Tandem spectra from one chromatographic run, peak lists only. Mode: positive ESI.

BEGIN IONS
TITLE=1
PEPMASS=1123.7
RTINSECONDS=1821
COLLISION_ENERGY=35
994.6 8
995.6 4
1037.6 3
1065.6 100
1066.6 63
1067.6 20
1095.7 5
1096.7 2
1105.7 23
1106.6 18
1107.7 5
END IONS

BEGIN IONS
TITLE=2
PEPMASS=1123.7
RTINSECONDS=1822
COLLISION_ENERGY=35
863.5 2
994.6 6
995.6 5
1037.6 3
1038.6 3
1065.6 100
1066.6 57
1067.7 18
1095.6 4
1105.7 21
1106.6 15
1107.7 5
END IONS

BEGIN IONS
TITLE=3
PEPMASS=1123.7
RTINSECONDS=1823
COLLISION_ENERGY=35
863.6 2
994.5 5
995.6 4
1037.6 3
1038.7 3
1061.7 2
1065.6 100
1066.6 60
1067.7 19
1095.6 4
1096.8 2
1105.7 25
1106.7 19
1107.7 5
END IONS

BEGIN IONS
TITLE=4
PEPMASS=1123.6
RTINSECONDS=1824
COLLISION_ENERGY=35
863.4 3
994.6 7
995.6 4
1037.7 3
1038.7 2
1065.6 100
1066.7 54
1067.6 19
1095.7 4
1105.7 22
1106.7 14
1107.7 4
END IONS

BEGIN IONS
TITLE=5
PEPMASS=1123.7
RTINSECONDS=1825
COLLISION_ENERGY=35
898.6 2
994.6 9
995.6 4
1037.6 3
1038.6 2
1065.6 100
1066.6 63
1067.7 18
1095.6 3
1096.8 2
1105.6 22
1106.6 15
1107.7 5
END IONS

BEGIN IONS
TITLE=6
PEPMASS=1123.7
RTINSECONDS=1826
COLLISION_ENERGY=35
994.6 8
995.6 5
1037.6 4
1038.7 2
1061.7 2
1065.6 100
1066.6 64
1067.7 22
1095.6 4
1105.7 23
1106.7 17
1107.8 6
END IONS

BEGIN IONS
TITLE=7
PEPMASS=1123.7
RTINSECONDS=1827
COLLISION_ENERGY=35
863.4 3
994.7 8
995.7 5
1037.5 3
1038.7 2
1065.6 100
1066.6 59
1067.6 21
1095.6 3
1105.7 23
1106.6 16
1107.6 6
END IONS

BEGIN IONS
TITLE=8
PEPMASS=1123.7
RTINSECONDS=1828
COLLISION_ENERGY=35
863.4 2
994.6 7
995.6 4
1037.6 3
1038.7 2
1065.6 100
1066.7 62
1067.6 19
1095.7 4
1096.7 2
1105.7 22
1106.7 14
1107.8 4
END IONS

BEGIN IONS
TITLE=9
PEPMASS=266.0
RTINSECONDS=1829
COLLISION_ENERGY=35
249.1 100
END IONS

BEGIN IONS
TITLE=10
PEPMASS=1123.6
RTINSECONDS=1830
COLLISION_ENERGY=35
863.5 2
994.5 7
995.6 4
1037.7 3
1065.6 100
1066.7 62
1067.7 17
1095.6 3
1096.7 2
1105.7 24
1106.7 15
1107.8 4
END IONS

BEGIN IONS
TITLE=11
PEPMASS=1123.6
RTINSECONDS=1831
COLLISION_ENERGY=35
898.7 2
994.5 8
995.6 3
1037.6 3
1038.7 2
1065.6 100
1066.7 61
1067.7 20
1095.7 4
1096.6 3
1105.7 20
1106.6 17
1107.7 5
END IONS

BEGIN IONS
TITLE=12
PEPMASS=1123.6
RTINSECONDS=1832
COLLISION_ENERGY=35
863.4 3
994.6 8
995.6 5
1037.7 3
1038.7 3
1065.7 100
1066.7 62
1067.7 15
1095.6 3
1096.6 3
1105.7 24
1106.7 14
1107.6 4
END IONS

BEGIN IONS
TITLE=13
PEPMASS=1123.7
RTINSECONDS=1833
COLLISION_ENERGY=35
863.5 3
994.6 8
995.6 5
1037.7 4
1038.7 2
1065.6 100
1066.7 62
1067.7 20
1095.7 3
1096.7 3
1105.7 21
1106.7 15
1107.8 6
END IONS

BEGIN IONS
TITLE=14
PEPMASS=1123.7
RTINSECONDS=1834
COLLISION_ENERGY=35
864.4 3
994.6 7
995.6 3
1037.6 4
1038.7 4
1061.6 2
1065.6 100
1066.6 70
1067.7 20
1095.8 3
1105.6 26
1106.7 16
1107.7 6
END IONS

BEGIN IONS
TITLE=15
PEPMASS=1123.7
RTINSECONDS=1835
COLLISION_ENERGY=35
863.5 3
994.6 8
995.7 5
1037.7 3
1065.7 100
1066.6 58
1067.6 22
1095.6 4
1096.6 3
1105.6 21
1106.7 13
1107.6 5
END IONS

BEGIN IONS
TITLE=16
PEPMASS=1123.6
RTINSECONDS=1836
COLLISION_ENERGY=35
863.5 3
994.6 7
995.7 5
1037.6 3
1038.7 3
1065.6 100
1066.6 61
1067.6 18
1095.6 3
1105.7 24
1106.6 15
1107.7 5
END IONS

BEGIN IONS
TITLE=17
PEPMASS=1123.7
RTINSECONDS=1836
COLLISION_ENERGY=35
863.5 3
898.6 3
994.7 7
995.7 4
1037.5 3
1038.6 2
1065.6 100
1066.6 60
1067.7 20
1095.6 3
1105.6 23
1106.7 14
1107.8 5
END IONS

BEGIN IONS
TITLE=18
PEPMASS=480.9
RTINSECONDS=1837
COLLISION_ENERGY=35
319.1 100
END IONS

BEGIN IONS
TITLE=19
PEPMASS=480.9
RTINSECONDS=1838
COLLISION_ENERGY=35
319.1 100
END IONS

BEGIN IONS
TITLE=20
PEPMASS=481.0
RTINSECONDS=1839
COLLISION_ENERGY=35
319.1 100
320.1 2
END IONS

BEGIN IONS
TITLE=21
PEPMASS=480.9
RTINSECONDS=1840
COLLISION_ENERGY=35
319.1 100
320.2 3
END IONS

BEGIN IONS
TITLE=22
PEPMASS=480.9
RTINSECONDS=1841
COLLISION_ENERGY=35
319.1 100
320.0 3
END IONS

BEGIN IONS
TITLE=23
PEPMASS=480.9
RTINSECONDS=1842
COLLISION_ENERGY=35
319.1 100
320.2 3
END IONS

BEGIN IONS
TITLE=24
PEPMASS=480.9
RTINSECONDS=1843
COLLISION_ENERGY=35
319.2 100
320.1 2
END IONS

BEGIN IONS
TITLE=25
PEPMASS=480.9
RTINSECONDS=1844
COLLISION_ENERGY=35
319.1 100
320.0 4
END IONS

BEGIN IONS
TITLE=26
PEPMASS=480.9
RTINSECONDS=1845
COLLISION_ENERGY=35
319.1 100
320.0 3
END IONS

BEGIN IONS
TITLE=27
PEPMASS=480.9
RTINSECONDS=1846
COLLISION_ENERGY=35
319.1 100
320.2 2
END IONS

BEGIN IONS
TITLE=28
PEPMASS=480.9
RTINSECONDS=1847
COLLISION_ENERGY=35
319.1 100
END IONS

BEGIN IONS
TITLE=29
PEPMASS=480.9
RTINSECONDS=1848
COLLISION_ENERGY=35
319.1 100
320.1 2
END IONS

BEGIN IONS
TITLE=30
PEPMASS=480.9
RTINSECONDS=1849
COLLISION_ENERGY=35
319.1 100
320.0 4
END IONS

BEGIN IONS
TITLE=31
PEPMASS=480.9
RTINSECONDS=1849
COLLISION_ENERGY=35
319.1 100
320.0 3
END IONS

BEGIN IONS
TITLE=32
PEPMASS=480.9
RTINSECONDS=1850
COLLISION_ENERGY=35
319.1 100
END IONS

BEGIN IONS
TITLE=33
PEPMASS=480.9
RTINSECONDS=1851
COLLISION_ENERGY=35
319.1 100
END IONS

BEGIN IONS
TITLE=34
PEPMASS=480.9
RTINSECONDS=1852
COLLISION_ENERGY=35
319.0 100
320.1 4
END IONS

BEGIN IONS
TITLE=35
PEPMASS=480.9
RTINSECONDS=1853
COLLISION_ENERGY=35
319.1 100
END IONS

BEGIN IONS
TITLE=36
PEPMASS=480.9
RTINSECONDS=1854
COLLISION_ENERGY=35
319.1 100
END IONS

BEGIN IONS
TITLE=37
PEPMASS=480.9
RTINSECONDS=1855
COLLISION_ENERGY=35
319.1 100
END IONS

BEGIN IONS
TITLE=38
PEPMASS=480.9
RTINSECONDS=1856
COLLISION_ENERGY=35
319.2 100
END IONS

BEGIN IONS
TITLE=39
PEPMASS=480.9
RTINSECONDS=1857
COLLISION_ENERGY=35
319.1 100
END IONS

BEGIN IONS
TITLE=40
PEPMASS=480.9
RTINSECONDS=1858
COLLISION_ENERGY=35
319.1 100
END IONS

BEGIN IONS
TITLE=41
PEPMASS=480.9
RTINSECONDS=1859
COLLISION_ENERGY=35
319.1 100
END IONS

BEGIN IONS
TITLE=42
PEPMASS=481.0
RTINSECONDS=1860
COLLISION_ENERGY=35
319.1 100
END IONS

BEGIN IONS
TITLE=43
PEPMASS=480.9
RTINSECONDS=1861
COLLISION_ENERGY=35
319.1 100
END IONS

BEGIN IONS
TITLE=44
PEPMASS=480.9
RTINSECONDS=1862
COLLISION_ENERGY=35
319.1 100
END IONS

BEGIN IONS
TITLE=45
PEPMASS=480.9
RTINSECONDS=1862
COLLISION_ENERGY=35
319.1 100
END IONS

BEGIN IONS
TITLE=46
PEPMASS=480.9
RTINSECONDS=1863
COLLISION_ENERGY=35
319.2 100
END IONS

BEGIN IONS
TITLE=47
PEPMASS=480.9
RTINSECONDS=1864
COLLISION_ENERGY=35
319.1 100
END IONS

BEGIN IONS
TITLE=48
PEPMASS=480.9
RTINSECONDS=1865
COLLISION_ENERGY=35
319.1 100
END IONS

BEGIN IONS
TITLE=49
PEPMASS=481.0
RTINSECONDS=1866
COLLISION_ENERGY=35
319.1 100
END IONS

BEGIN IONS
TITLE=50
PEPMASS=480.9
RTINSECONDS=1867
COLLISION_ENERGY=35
319.1 100
320.2 2
END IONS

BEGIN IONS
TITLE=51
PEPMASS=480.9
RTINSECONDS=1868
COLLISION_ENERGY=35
319.1 100
320.1 2
END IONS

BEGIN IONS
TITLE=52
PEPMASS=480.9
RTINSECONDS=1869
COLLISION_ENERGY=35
319.1 100
END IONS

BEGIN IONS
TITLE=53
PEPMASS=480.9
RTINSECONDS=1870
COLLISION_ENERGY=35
319.1 100
END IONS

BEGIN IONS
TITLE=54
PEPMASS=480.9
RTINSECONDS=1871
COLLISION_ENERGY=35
319.1 100
END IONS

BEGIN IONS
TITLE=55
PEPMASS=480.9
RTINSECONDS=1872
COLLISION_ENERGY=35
319.1 100
320.0 2
END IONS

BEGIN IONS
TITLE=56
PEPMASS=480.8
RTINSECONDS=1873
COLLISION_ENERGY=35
319.1 100
END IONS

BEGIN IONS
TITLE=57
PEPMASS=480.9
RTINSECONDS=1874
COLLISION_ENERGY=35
319.1 100
320.1 2
END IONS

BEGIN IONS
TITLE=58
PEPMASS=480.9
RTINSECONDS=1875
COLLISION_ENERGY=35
319.1 100
END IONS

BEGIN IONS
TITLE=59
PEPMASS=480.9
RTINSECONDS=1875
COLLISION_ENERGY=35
319.1 100
END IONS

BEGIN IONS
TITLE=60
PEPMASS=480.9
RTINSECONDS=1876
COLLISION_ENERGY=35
319.1 100
320.1 2
END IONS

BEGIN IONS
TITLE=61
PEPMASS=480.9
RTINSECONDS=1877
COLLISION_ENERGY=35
319.1 100
320.2 3
END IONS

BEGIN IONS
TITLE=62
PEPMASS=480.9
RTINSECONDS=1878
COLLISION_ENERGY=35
319.1 100
320.1 2
END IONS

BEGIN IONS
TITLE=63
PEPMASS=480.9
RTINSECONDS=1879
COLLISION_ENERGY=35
319.1 100
END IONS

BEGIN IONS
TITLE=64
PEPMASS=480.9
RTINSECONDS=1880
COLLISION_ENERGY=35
319.1 100
END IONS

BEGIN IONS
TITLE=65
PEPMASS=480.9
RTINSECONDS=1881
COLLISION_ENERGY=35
319.1 100
END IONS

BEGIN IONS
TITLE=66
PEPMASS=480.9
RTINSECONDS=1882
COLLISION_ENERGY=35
319.1 100
END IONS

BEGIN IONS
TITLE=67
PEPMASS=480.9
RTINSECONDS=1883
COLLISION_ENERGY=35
319.1 100
END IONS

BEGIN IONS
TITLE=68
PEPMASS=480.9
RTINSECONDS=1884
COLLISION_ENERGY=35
319.1 100
END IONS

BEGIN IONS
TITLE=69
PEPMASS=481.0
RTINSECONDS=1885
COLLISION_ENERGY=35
319.1 100
END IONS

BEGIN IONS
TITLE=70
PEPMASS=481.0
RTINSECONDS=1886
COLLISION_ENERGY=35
319.1 100
END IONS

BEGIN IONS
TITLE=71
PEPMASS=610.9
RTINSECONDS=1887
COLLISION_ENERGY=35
303.2 27
397.2 3
449.0 100
465.1 4
END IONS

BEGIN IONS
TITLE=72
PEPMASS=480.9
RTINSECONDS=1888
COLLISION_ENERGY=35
319.1 100
END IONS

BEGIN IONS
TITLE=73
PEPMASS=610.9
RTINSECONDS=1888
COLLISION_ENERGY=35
303.1 26
397.3 5
449.0 100
465.1 3
END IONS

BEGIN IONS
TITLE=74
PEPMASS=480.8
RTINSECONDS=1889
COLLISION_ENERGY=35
319.1 100
END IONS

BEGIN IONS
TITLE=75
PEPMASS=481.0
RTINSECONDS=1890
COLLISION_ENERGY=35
319.1 100
END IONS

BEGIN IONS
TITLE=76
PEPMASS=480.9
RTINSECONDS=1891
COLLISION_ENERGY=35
319.1 100
358.9 3
END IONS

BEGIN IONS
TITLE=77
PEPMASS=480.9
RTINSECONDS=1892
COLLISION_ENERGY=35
319.1 100
359.0 5
END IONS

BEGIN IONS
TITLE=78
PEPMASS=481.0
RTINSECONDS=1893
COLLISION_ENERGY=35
319.1 100
341.1 2
359.0 5
END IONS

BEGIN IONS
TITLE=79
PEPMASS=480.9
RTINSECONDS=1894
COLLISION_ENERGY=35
300.1 2
319.1 100
341.1 4
358.9 7
END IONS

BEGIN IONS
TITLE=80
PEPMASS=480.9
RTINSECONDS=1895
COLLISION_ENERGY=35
300.2 3
319.1 100
341.1 4
359.0 9
END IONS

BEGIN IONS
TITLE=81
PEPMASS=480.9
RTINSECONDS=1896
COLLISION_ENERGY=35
300.1 3
319.1 100
341.1 4
359.0 9
END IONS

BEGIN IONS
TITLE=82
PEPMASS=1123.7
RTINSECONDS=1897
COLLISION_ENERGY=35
863.5 3
994.6 8
995.5 5
1037.6 3
1038.6 3
1065.6 100
1066.7 60
1067.7 22
1095.6 4
1096.7 3
1105.7 23
1106.6 16
1107.8 6
END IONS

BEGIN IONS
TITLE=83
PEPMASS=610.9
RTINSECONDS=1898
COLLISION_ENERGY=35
303.2 31
397.2 9
398.4 3
448.4 20
449.1 100
465.0 19
END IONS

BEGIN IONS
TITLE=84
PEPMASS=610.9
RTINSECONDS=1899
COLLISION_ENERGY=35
303.1 25
397.2 4
448.9 100
465.0 8
END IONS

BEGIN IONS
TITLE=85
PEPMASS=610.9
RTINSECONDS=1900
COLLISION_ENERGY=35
303.1 29
397.3 2
449.0 100
465.0 5
END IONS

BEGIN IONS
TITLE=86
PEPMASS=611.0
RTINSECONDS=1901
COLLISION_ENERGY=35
303.1 28
397.4 2
449.0 100
465.0 3
END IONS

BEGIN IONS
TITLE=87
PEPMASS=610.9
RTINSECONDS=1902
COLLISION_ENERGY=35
303.1 29
449.0 100
465.2 3
END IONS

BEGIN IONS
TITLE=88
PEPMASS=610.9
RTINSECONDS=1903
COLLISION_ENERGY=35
303.2 28
449.0 100
END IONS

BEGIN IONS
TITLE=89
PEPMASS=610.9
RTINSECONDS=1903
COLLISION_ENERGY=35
303.1 29
449.0 100
END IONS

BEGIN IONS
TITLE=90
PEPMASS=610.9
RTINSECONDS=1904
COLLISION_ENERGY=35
303.1 28
449.0 100
464.9 2
END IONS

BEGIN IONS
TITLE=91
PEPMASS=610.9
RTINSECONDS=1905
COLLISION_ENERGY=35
303.1 28
449.0 100
465.1 2
END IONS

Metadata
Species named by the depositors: Lotus japonicus
MS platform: LTQ-FT (Thermo Fisher Scientific)
Run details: ecotype: B-129; organism: Lotus japonicus; tissue: flower
Data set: Metabolic profiling of flavonoids in Lotus japonicus
